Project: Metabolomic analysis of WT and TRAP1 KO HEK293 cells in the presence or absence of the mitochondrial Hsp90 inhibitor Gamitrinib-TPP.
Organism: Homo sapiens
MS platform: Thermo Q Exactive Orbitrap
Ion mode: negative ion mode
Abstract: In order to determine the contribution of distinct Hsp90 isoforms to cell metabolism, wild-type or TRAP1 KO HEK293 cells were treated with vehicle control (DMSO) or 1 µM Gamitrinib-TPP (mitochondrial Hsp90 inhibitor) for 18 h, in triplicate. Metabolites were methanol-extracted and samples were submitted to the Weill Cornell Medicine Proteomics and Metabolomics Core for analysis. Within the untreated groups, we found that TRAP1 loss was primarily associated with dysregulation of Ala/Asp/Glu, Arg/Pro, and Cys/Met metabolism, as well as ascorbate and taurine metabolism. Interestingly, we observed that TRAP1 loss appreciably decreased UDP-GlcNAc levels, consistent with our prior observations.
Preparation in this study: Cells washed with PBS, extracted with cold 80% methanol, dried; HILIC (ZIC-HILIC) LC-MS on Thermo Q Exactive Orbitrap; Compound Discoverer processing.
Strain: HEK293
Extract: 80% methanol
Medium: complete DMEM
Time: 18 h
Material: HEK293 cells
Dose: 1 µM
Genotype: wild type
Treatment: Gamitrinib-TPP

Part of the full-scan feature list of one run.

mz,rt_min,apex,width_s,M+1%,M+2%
818.606,2.05,1.1e5,15,52,-
655.558,2.05,6.7e4,18,-,-
844.626,2.05,6.0e4,12,55,-
250.145,2.05,5.0e4,19,-,-
885.570,2.05,4.6e4,15,61,-
367.213,2.05,4.4e4,12,-,-
459.203,2.05,3.0e4,14,-,-
866.611,2.05,2.8e4,7,-,-
627.527,2.05,2.5e4,13,-,-
235.134,2.07,1.9e5,11,14,-
239.060,2.07,1.5e5,14,-,-
816.591,2.07,8.2e4,14,60,-
445.200,2.07,5.5e4,14,-,-
544.267,2.07,5.2e4,13,-,-
788.559,2.07,4.7e4,10,-,-
303.233,2.07,4.3e4,11,-,-
223.029,2.07,3.0e4,14,-,-
294.983,2.07,2.5e4,19,-,-
722.523,2.07,2.3e4,5,-,-
141.022,2.09,4.2e4,56,-,-
379.253,2.09,3.0e4,18,-,-
327.233,2.09,2.7e4,9,-,-
199.134,2.09,2.6e4,5,-,-
74.962,2.09,2.3e4,170,-,-
281.249,2.12,3.2e5,16,22,8
279.233,2.12,8.0e4,19,-,-
215.093,2.12,2.7e4,153,-,-
365.267,2.12,2.6e4,9,-,-
353.049,2.14,5.1e4,13,-,-
267.233,2.14,3.4e4,14,-,-
211.134,2.14,3.1e4,22,-,-
337.237,2.14,2.7e4,14,-,-
84.029,2.14,2.7e4,118,-,-
253.218,2.16,2.2e5,14,18,13
269.249,2.16,5.4e4,19,-,-
351.222,2.16,4.5e4,13,-,-
297.244,2.18,9.3e4,17,23,-
196.984,2.18,2.5e4,233,-,-
239.129,2.20,5.2e4,13,-,-
761.595,2.20,2.4e4,11,-,-
